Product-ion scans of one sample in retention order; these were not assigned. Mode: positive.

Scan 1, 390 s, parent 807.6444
Mass  Height
124.9970  2
166.0634  3
184.0740  68
185.0770  13
490.3763  3
494.4000  2
600.5188  6
734.5613  4
734.6213  2
748.5115  8
754.6088  4
769.5847  3
769.6042  4
772.6145  2
789.6242  6
807.6332  100

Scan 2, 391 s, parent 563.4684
Mass  Height
109.1046  1
159.1196  1
161.1313  1
231.2066  2
262.2513  3
263.2548  3
264.2791  2
283.2209  2
283.2333  4
285.2473  3
331.2645  2
335.2631  2
337.2790  7
339.2888  2
367.2412  2
471.4147  9
471.4300  2
489.4362  2
545.3646  2
545.4573  55
545.5074  16
563.4639  100

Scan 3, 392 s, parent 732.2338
Mass  Height
125.0004  4
184.0730  100
590.5174  3

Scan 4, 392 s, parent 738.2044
Mass  Height
86.0991  6
87.1021  3
124.9996  10
184.0736  100
185.0765  44
186.0778  33
187.0832  5
734.5536  3
736.5544  3

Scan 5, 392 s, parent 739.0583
Mass  Height
86.0960  7
124.9994  10
127.0014  4
184.0733  100
185.0768  55
186.0760  48
186.0950  8
187.0797  10
187.0955  5
521.4612  6

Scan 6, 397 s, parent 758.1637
Mass  Height
86.0975  2
124.9999  7
184.0729  100

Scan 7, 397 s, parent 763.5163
Mass  Height
125.0007  4
184.0736  100
185.0768  38
186.0780  31
187.0811  4
761.1716  4

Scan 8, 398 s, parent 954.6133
Mass  Height
184.0734  12
760.5865  100
954.6168  19

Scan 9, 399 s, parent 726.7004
Mass  Height
119.0857  3
203.1794  5
204.1817  4
266.2847  5
267.2872  6
270.2296  4
279.2686  3
280.2718  4
361.2739  54
362.2780  100
363.2805  71
364.2611  41
365.2649  55
366.2675  31
484.2836  3
485.2861  6
486.2878  8
583.5056  4
584.5110  7
585.5168  59
708.5217  10
724.2371  5

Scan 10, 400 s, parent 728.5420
Mass  Height
264.2699  45
267.2849  3
282.2787  4
361.2797  3
362.2792  12
363.2830  11
364.2550  3
364.2845  9
365.2654  6
365.2861  3
366.2680  6
368.2756  4
530.5348  8
532.5430  3
548.5382  38
548.5726  4
566.5524  7
586.5227  3
587.5274  16
710.5341  4
710.5915  100
728.5430  88

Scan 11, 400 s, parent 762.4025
Mass  Height
124.9996  4
184.0735  100
185.0763  27
186.0777  8
266.9999  2
281.0514  2
341.0184  2
343.0167  2
355.0703  7
356.0724  4
357.0679  6
371.1006  7
372.1017  4
373.0995  8
431.0872  4
447.1180  4
760.1701  3

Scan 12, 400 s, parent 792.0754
Mass  Height
184.0734  10
185.0776  3
186.0815  3
356.0592  2
605.5464  11
606.5548  100
651.5362  22
733.6121  2

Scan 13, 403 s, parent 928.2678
Mass  Height
281.0518  3
341.0183  3
342.0191  3
343.0172  5
355.0703  8
356.0724  8
357.0691  12
358.0680  4
371.1012  6
372.1024  6
373.1010  11
374.0991  4
429.0882  4
430.0901  5
431.0868  10
432.0850  5
433.0864  4
446.1246  3
447.1188  8
448.1182  3
893.2324  13
928.2687  100

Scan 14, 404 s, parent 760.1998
Mass  Height
125.0007  3
184.0740  56
207.0314  4
223.0654  12
250.9599  2
265.0163  3
266.9992  13
281.0510  17
285.0108  2
297.0837  5
341.0190  3
355.0706  65
356.3607  1
371.1026  62
429.0895  20
445.1146  3
447.1018  4
603.5322  1
758.1794  6
758.2319  2
760.1972  100

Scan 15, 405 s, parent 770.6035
Mass  Height
184.0739  23
627.5352  6
628.5361  9
629.5414  66
770.5997  100

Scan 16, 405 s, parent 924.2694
Mass  Height
184.0733  11
207.0301  3
221.0859  3
223.0647  4
266.9940  5
267.0027  3
281.0516  8
297.0884  3
341.0196  16
355.0706  50
369.1178  2
371.1037  31
415.0386  3
429.0869  28
445.1218  19
503.1066  11
519.1392  9
593.1635  5
651.1566  2
889.2098  2
889.2318  10
924.2704  100

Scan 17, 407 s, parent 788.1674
Mass  Height
86.0980  2
125.0001  5
184.0734  100
185.0758  16
785.1071  2

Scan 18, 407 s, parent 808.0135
Mass  Height
124.9994  9
125.0055  4
166.0627  3
184.0741  100
185.0742  8
185.0867  7
502.3341  4
508.3749  11
603.5456  9
749.4941  5
749.5211  5
786.6018  22
786.6698  5
787.5838  24
787.6038  4
787.6390  15
788.6156  18
805.0647  4

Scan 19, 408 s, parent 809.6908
Mass  Height
146.9805  4
184.0730  100
604.5419  5
625.5131  3
626.5181  19
749.5145  3
750.5109  24
791.6406  3
807.0612  3
807.1104  2

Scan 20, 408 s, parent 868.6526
Mass  Height
184.0737  12
649.5259  3
683.6030  8
810.6014  100
850.6849  5
868.6534  29

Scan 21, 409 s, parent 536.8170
Mass  Height
73.0511  4
147.0646  17
149.0459  3
207.0321  7
221.0824  8
223.0664  4
248.9921  9
265.0199  10
280.2638  4
281.0506  100
282.0529  10
299.0635  10
324.9876  3
326.9648  26
341.0163  14
344.9747  3
415.0366  32
416.0380  6
503.1090  32
504.1065  9
519.1362  29
520.1356  6

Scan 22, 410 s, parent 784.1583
Mass  Height
124.9998  4
184.0733  100
184.0937  3
185.0789  4
280.3011  8
361.2772  8
378.2768  11
642.5589  2

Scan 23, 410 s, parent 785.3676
Mass  Height
124.9995  4
184.0737  100
185.0726  5
457.2022  4
491.3611  3
502.3324  4
503.3383  4
505.3467  4
506.3687  6
603.5353  19
604.5385  7
638.2404  8
642.9272  2
643.9199  3
643.9542  2
681.2810  5
761.6164  3
763.5231  5
771.1290  3
782.5938  3
783.1602  4
783.4977  9

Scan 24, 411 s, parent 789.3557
Mass  Height
86.0981  3
125.0001  5
184.0729  100
185.0762  29
186.0772  15
604.5345  3
787.1077  2

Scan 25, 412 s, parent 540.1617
Mass  Height
149.0645  8
151.0391  5
223.0854  5
264.2753  4
265.2717  15
281.0526  14
282.0523  18
283.0483  35
284.0544  20
285.0506  22
301.0591  8
327.9680  5
328.9686  4
329.9624  14
330.9599  7
417.0334  9
419.0248  7
419.0446  11
507.1035  27
521.5121  12
523.1385  15
540.1631  100

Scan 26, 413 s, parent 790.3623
Mass  Height
184.0733  15
185.0752  6
186.0783  5
341.3148  3
352.2829  2
363.2825  3
364.2617  4
419.2727  3
573.4803  2
604.5342  5
605.5497  100
627.5268  2
649.5190  22
747.4890  7
755.6022  2
788.0213  2

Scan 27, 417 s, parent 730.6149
Mass  Height
184.0734  3
266.2834  3
284.2979  14
302.3143  5
313.2730  3
339.2931  3
435.3094  5
523.4743  2
532.5471  3
550.5535  72
561.5308  4
568.5673  100
589.5191  7
597.5001  8
730.6136  55

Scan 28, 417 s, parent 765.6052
Mass  Height
137.0595  6
184.0759  12
361.2736  23
362.2775  20
378.2769  19
379.2811  16
387.2850  29
388.2910  35
404.2951  25
405.2937  26
436.3527  14
450.3289  8
473.3327  12
474.3333  14
511.3069  9
575.5027  29
576.5071  100
580.5401  29
623.5404  11
624.5422  38
730.5721  14
747.5912  58

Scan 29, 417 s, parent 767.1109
Mass  Height
164.0059  14
184.0730  28
262.2516  5
339.2937  8
341.3145  8
388.2971  6
467.3275  6
523.4689  10
576.5245  7
603.5276  50
625.5187  45
627.5366  100
627.5629  11
628.5408  27
723.4866  47

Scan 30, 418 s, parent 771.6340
Mass  Height
184.0738  18
341.3057  4
342.3084  3
343.3109  3
627.5362  7
628.5363  17
629.5413  14
630.5474  100

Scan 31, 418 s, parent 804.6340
Mass  Height
184.0740  26
227.1287  4
451.3353  5
505.3544  14
507.3695  27
509.3804  5
531.3613  5
547.4746  4
575.5197  5
599.4989  8
599.5230  7
605.5511  38
619.5652  61
630.5506  10
663.5637  10
746.6057  100
769.5933  18
786.5908  10
786.6246  6
786.6575  4
787.6005  11
787.6248  6

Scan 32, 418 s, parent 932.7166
Mass  Height
275.2005  2
293.2111  16
313.2809  1
367.2475  1
505.3886  1
573.4932  2
587.4653  2
601.4555  2
603.4673  2
605.4768  35
627.4609  3
641.4337  3
643.4609  1
659.4499  29
847.6901  2
863.6597  2
879.6743  4
881.6789  2
897.6823  24
914.7017  3
915.6879  4
932.7190  100

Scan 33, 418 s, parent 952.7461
Mass  Height
277.2166  4
293.2116  3
313.2747  3
467.3732  7
487.3421  4
507.4059  4
573.4886  4
589.4841  14
605.4763  4
611.4671  6
627.4630  6
743.5831  6
753.6022  7
759.5771  4
767.6174  5
783.6141  7
849.6954  6
865.6906  4
867.7083  19
883.6995  7
934.7357  17
952.7446  100

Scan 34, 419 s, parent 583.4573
Mass  Height
211.2053  3
246.2295  2
263.2370  5
264.2406  5
285.2430  60
286.2465  57
312.2614  2
337.2744  50
338.2782  67
340.2930  2
547.4727  4
548.4749  100
566.4860  11

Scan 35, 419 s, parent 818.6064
Mass  Height
125.0009  1
184.0729  14
508.3752  1
521.3763  1
549.4987  1
562.3869  1
575.5045  4
605.5406  4
631.5800  1
633.5777  54
635.5408  2
746.6046  2
759.5270  7
760.5833  1
800.6166  4
816.0301  2
818.6038  100

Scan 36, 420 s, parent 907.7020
Mass  Height
277.2159  3
293.2111  2
351.2562  1
515.4033  1
521.4396  1
548.4755  1
560.4429  1
591.4300  1
597.4769  2
609.4506  1
613.4835  12
625.4558  1
627.4598  12
629.4823  2
775.5945  1
783.5805  2
793.5988  2
807.6127  2
856.6745  1
871.6828  2
889.6913  19
907.6998  100

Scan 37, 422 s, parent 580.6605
Mass  Height
95.0840  16
123.1198  2
256.2647  12
264.2695  24
266.2968  6
284.3046  28
313.2724  58
313.2966  10
339.2828  24
522.5165  25
547.4705  17
562.5496  100
578.6993  13

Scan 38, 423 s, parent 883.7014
Mass  Height
277.2144  2
399.3271  1
467.3764  1
520.4562  1
529.3846  3
589.4793  11
609.4500  2
627.4595  11
711.5812  2
729.5867  1
759.5811  1
769.6041  2
783.6143  1
785.6301  1
798.6769  1
825.6151  1
847.6644  1
865.6261  1
865.6829  11
866.6581  1
880.8892  1
883.6998  100

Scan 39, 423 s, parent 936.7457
Mass  Height
277.2154  3
467.3726  6
505.3547  3
545.3831  3
573.4872  4
589.4850  9
611.4640  5
627.4659  4
743.5814  3
753.6008  8
759.5777  2
767.6158  8
783.6113  2
800.6345  2
849.6970  7
865.6962  3
867.7079  24
883.6936  6
885.7098  2
901.7064  3
918.7331  5
936.7448  100

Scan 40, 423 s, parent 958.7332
Mass  Height
293.2118  7
489.3571  2
491.3732  2
597.4844  2
609.4540  2
611.4648  2
613.4848  4
627.4616  3
629.4760  4
631.4926  13
643.4595  2
659.4554  9
763.5990  3
764.6074  10
873.6957  4
889.6921  7
905.6838  3
907.7021  2
923.6957  11
940.7131  3
941.7007  3
958.7319  100

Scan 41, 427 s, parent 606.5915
Mass  Height
67.0599  4
71.0860  3
83.0866  6
121.0939  7
233.1918  7
294.2133  21
326.2651  11
339.2896  100
377.2717  15
573.4800  33
589.4811  15
606.5836  19

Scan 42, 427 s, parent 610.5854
Mass  Height
311.2587  20
312.2623  36
313.2649  20
337.2738  17
338.2777  36
339.2806  27
573.4855  3
574.4933  4
575.4948  100
592.5670  2
593.5059  25

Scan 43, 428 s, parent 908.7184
Mass  Height
261.2226  2
277.2166  3
285.2414  2
439.3412  11
479.3754  3
489.3592  4
505.3529  4
529.3928  2
545.3839  2
545.4561  8
561.4518  7
611.4670  5
627.4602  2
699.5532  3
739.5847  5
755.5829  2
821.6685  4
823.6794  10
839.6755  14
872.6981  2
890.6992  3
908.7174  100

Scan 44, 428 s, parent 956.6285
Mass  Height
184.0735  11
762.6016  100
939.6803  2

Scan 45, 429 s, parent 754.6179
Mass  Height
264.2675  5
361.2744  13
362.2768  22
363.2797  15
390.3078  2
392.2921  9
393.2953  15
394.2988  9
574.5547  8
592.5630  2
613.5538  100
736.5555  3

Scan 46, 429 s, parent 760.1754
Mass  Height
86.0980  3
125.0013  4
184.0740  100
264.2792  3
613.5483  5
618.5519  7

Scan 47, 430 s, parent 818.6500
Mass  Height
125.0009  2
184.0731  11
575.5020  4
633.5807  100
759.5269  5
783.6243  2
788.6091  10
800.6407  9

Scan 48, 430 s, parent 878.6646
Mass  Height
339.2902  7
467.4090  6
469.3311  3
519.3662  4
519.4426  10
547.3831  4
575.4977  5
575.5229  4
577.5182  11
578.5055  6
579.5162  7
581.4387  4
587.3953  12
601.5150  7
605.5512  5
659.5825  5
675.5622  3
809.5882  6
825.6352  10
860.6539  3
860.6881  9
878.6618  100

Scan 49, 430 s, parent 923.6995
Mass  Height
195.0341  2
277.2172  5
293.2104  4
340.2930  1
588.5587  2
601.5236  2
602.5206  3
613.4814  14
623.4296  2
629.4754  13
641.4453  2
643.4604  21
729.5637  6
810.5959  2
905.6839  62
906.9850  2
923.6954  100

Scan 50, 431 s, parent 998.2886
Mass  Height
147.0660  1
207.0328  1
221.0841  2
223.0636  2
266.9988  5
281.0515  12
297.0813  2
341.0175  14
355.0703  37
359.0284  1
371.1019  32
415.0377  3
429.0892  25
445.1189  21
503.1064  14
519.1375  4
593.1600  1
725.1666  1
741.1981  1
947.2247  2
963.2490  18
998.2881  100

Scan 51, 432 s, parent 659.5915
Mass  Height
95.0882  2
121.1019  3
131.0863  2
133.1039  3
147.1174  2
189.1635  3
203.1799  7
204.1847  4
269.2273  11
270.2303  8
287.2383  13
288.2408  11
337.2749  93
338.2785  100
339.2891  3
340.2911  3
361.2744  14
362.2785  19
550.4697  2
624.5073  42
641.5095  3
642.5170  73

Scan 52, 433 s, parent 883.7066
Mass  Height
184.0745  8
277.2157  5
293.2146  1
313.2710  1
467.3746  2
503.3377  1
529.3896  1
573.4930  3
576.5079  1
589.4822  18
605.4753  2
606.5546  1
609.4486  2
626.5167  1
627.4634  20
751.5813  2
769.5953  4
785.6390  1
847.6799  2
865.6881  19
865.7510  1
883.6998  100

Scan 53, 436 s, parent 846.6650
Mass  Height
184.0739  18
529.3854  3
531.4067  4
547.4731  2
549.4926  3
573.3813  3
575.5037  10
599.4999  5
601.5163  9
660.6061  3
661.6039  16
705.5823  8
788.6152  100
810.6276  2
811.6149  3
811.6505  2
828.6703  15

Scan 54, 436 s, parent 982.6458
Mass  Height
184.0733  12
625.5164  3
788.6177  100
894.5975  3

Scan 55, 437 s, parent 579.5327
Mass  Height
57.0745  1
71.0888  1
85.1031  1
95.0861  2
99.1162  1
123.1186  1
133.1087  1
137.1364  1
245.2309  2
253.2656  1
262.2593  1
263.2350  1
263.2514  1
265.2715  2
299.2589  14
337.2730  9
543.5280  1
561.4844  18
561.5157  2
561.5383  2
561.5663  1
579.5345  100

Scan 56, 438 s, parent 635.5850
Mass  Height
261.2209  3
262.2251  2
263.2376  4
264.2409  3
335.2594  6
336.2623  7
337.2746  54
338.2787  60
339.2905  8
340.2934  10
526.4689  3
544.4804  2
598.6055  2
599.5027  4
600.5073  100
618.5176  48

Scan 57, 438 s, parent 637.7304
Mass  Height
264.2411  3
336.2615  2
337.2730  11
338.2776  23
339.2812  26
340.2841  16
341.2966  4
600.5062  7
601.5098  3
602.5139  100
619.5853  3
620.5235  52

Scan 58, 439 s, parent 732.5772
Mass  Height
184.0738  6
263.2370  2
313.2738  3
337.2758  1
339.2844  1
391.2846  1
433.2951  2
435.3086  39
437.3274  3
573.4930  2
590.5665  1
591.5593  4
599.5014  47
697.5447  2
714.5635  1
715.5477  12
730.2536  2
732.5771  100

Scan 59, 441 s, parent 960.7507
Mass  Height
277.2160  7
489.3571  12
491.3729  26
505.3535  9
529.3878  6
597.4871  15
611.4658  10
613.4816  20
615.4968  6
627.4610  7
631.4919  6
767.5791  6
769.5985  8
791.6192  12
809.6306  6
873.6941  10
875.7114  25
891.7075  35
907.7004  6
924.7307  8
942.7380  7
960.7494  100

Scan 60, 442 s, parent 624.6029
Mass  Height
59.0642  21
252.2678  2
264.2684  33
282.2805  4
325.2733  20
326.2767  30
327.2531  5
327.2791  20
337.2744  20
338.2774  32
339.2794  24
340.2898  3
353.2700  11
379.2843  11
435.3460  2
547.4743  11
548.5403  5
587.5007  5
588.5966  2
589.5095  100
606.5801  10
607.5199  26

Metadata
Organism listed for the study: Homo sapiens/Rattus norvegicus
Method: QTOF positive mode
Study: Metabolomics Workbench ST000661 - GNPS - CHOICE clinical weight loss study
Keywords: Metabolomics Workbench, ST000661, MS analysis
